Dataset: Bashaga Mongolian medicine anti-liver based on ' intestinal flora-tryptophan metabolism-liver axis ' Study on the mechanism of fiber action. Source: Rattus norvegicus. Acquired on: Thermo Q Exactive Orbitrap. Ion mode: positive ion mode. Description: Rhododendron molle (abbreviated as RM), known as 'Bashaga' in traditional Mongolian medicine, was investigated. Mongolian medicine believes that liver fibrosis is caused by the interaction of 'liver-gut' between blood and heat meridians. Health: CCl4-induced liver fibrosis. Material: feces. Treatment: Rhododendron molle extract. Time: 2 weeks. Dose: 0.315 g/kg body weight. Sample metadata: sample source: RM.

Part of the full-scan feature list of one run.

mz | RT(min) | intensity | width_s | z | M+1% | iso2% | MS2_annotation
149.0234 | 5.24 | 5.2e6 | 15 | 1 | 9 | - |
425.3410 | 5.27 | 1.4e7 | 17 | 1 | 30 | 5 |
595.3483 | 5.27 | 8.6e6 | 9 | 1 | 34 | 7 |
617.3303 | 5.27 | 3.8e6 | 11 | 1 | 40 | - |
471.3107 | 5.27 | 3.6e6 | 15 | 1 | 29 | - |
471.3467 | 5.31 | 1.7e7 | 9 | 1 | 34 | - |
453.3360 | 5.31 | 1.3e7 | 11 | 1 | 32 | - | C30H45O3+
910.7231 | 5.31 | 1.1e7 | 11 | 1 | 61 | 20 |
485.3257 | 5.31 | 4.9e6 | 15 | 1 | 29 | - | C30H45O5+
500.3426 | 5.31 | 4.3e6 | 13 | 1 | 21 | - |
407.3305 | 5.31 | 4.3e6 | 17 | - | - | - |
517.3157 | 5.31 | 4.2e6 | 9 | 1 | 30 | - |
499.3045 | 5.31 | 2.8e6 | 9 | 1 | 34 | - |
330.2636 | 5.31 | 2.8e6 | 9 | 1 | 20 | - |
130.1591 | 5.38 | 1.4e7 | 19 | - | - | - |
102.0343 | 5.38 | 3.9e6 | 99 | - | - | - |
367.3317 | 5.41 | 5.1e6 | 9 | - | - | - | C22H43N2O2+
374.2768 | 5.41 | 3.6e6 | 19 | - | - | - |
375.2889 | 5.45 | 8.6e7 | 11 | 1 | 26 | 4 |
443.3517 | 5.45 | 1.0e7 | 19 | 1 | 32 | 5 |
318.3000 | 5.45 | 7.8e6 | 9 | 1 | 16 | - |
407.2790 | 5.45 | 7.8e6 | 11 | 1 | 28 | - | C24H39O5+
429.2607 | 5.45 | 5.4e6 | 11 | 1 | 28 | - |
111.0206 | 5.45 | 4.6e6 | 124 | - | - | - |
431.2767 | 5.45 | 3.5e6 | 9 | - | - | - |
302.3050 | 5.48 | 2.9e6 | 9 | 1 | 20 | - |
459.2831 | 5.48 | 2.7e6 | 11 | - | - | - |
270.3153 | 5.52 | 5.3e7 | 9 | 1 | 20 | - | C18H40N+
501.3196 | 5.52 | 3.9e6 | 17 | 1 | 31 | - |
437.3022 | 5.52 | 2.7e6 | 13 | - | - | - |
288.2894 | 5.56 | 6.7e7 | 13 | 1 | 19 | 2 |
270.2790 | 5.56 | 5.2e6 | 13 | 1 | 18 | - |
443.2405 | 5.56 | 3.8e6 | 8 | - | - | - |
489.3196 | 5.56 | 3.3e6 | 17 | 1 | 29 | - |
357.2785 | 5.59 | 2.7e9 | 10 | 1 | 27 | 4 |
339.2680 | 5.59 | 8.8e7 | 10 | 1 | 25 | 3 |
221.1535 | 5.59 | 7.3e7 | 10 | 1 | 15 | - | C14H21O2+
161.1324 | 5.59 | 3.7e7 | 10 | 1 | 12 | - | C12H17+
275.2004 | 5.59 | 2.4e7 | 10 | 1 | 23 | 2 | C18H27O2+
373.2003 | 5.59 | 1.4e7 | 10 | 1 | 23 | - |
321.2575 | 5.59 | 1.4e7 | 10 | 1 | 22 | - | C24H33+
243.2105 | 5.59 | 1.4e7 | 10 | 1 | 19 | - | C18H27+
344.3159 | 5.59 | 1.1e7 | 8 | 1 | 20 | - | C20H42NO3+
189.1637 | 5.59 | 1.1e7 | 10 | 1 | 16 | - | C14H21+
785.5908 | 5.59 | 1.0e7 | 8 | 1 | 54 | - |
391.2108 | 5.59 | 9.5e6 | 10 | 1 | 21 | - |
207.1379 | 5.59 | 8.9e6 | 10 | 1 | 16 | - | C13H19O2+
215.1793 | 5.59 | 8.0e6 | 10 | 1 | 19 | - |
203.1793 | 5.59 | 7.7e6 | 10 | 1 | 14 | - |
133.1012 | 5.59 | 7.1e6 | 10 | - | - | - |
235.1691 | 5.59 | 6.6e6 | 10 | 1 | 20 | - |
229.1949 | 5.59 | 6.4e6 | 10 | 1 | 21 | - |
233.1534 | 5.59 | 6.0e6 | 10 | 1 | 6 | - |
261.1847 | 5.59 | 5.9e6 | 10 | 1 | 18 | - |
201.1637 | 5.59 | 5.4e6 | 10 | 1 | 10 | - |
181.1222 | 5.59 | 5.3e6 | 10 | 1 | 14 | - |
203.1430 | 5.59 | 4.6e6 | 10 | 1 | 23 | - |
121.1014 | 5.59 | 4.3e6 | 8 | - | - | - |
413.2660 | 5.59 | 3.7e6 | 8 | - | - | - |
249.1847 | 5.59 | 3.3e6 | 10 | 1 | 10 | - |
175.1481 | 5.63 | 1.6e7 | 10 | 1 | 13 | - | C13H19+
357.2552 | 5.63 | 1.5e7 | 10 | - | - | - |
135.1168 | 5.63 | 1.4e7 | 10 | 1 | 10 | - |
247.1690 | 5.63 | 1.3e7 | 10 | 1 | 17 | - | C16H23O2+
281.2473 | 5.63 | 1.2e7 | 10 | 1 | 21 | - |
147.1168 | 5.63 | 7.6e6 | 10 | - | - | - |
289.2160 | 5.63 | 7.1e6 | 10 | 1 | 23 | - |
149.1325 | 5.63 | 7.1e6 | 10 | 1 | 19 | - |
357.2484 | 5.63 | 6.6e6 | 10 | - | - | - |
195.1379 | 5.63 | 6.3e6 | 10 | 1 | 15 | 20 |
119.0858 | 5.63 | 5.9e6 | 10 | 1 | 7 | - |
118.0653 | 5.63 | 5.6e6 | 10 | - | - | - |
263.2368 | 5.63 | 5.5e6 | 10 | 1 | 18 | - |
437.3368 | 5.63 | 4.8e6 | 10 | 1 | 32 | - |
616.4049 | 5.63 | 4.5e6 | 8 | 2 | 74 | - |
257.2261 | 5.63 | 4.0e6 | 10 | 1 | 18 | - |
447.2182 | 5.63 | 3.2e6 | 8 | - | - | - |
459.3463 | 5.63 | 3.0e6 | 10 | - | - | - |
163.1480 | 5.63 | 3.0e6 | 10 | - | - | - |
159.1168 | 5.63 | 2.9e6 | 10 | - | - | - |
431.2762 | 5.66 | 5.4e6 | 12 | 1 | 33 | - |
475.3397 | 5.66 | 4.4e6 | 13 | 1 | 35 | - |
299.2578 | 5.66 | 4.2e6 | 10 | - | - | - |
286.2737 | 5.69 | 5.5e6 | 17 | 1 | 24 | - |
447.3194 | 5.69 | 5.4e6 | 8 | - | - | - |
617.3300 | 5.69 | 4.4e6 | 12 | - | - | - |
495.3079 | 5.69 | 3.7e6 | 12 | - | - | - |
270.3153 | 5.73 | 2.2e8 | 8 | 1 | 20 | 2 | C18H40N+
619.3456 | 5.73 | 7.5e7 | 13 | 1 | 35 | 7 |
130.1591 | 5.73 | 1.4e7 | 8 | - | - | - |
425.3397 | 5.73 | 1.2e7 | 10 | 1 | 22 | - | C29H45O2+
335.2577 | 5.73 | 8.9e6 | 8 | - | - | - |
443.3516 | 5.73 | 8.3e6 | 10 | 1 | 32 | 7 |
455.3152 | 5.73 | 8.3e6 | 13 | 1 | 32 | - | C29H43O4+
595.3481 | 5.73 | 8.1e6 | 15 | 1 | 43 | - |
407.3270 | 5.73 | 7.6e6 | 8 | 1 | 28 | - |
177.1637 | 5.73 | 5.2e6 | 10 | 1 | 12 | - |
635.3193 | 5.73 | 3.6e6 | 8 | 1 | 39 | - |
651.2829 | 5.73 | 3.4e6 | 11 | 1 | 45 | 34 |
317.2473 | 5.73 | 3.1e6 | 8 | - | - | - |
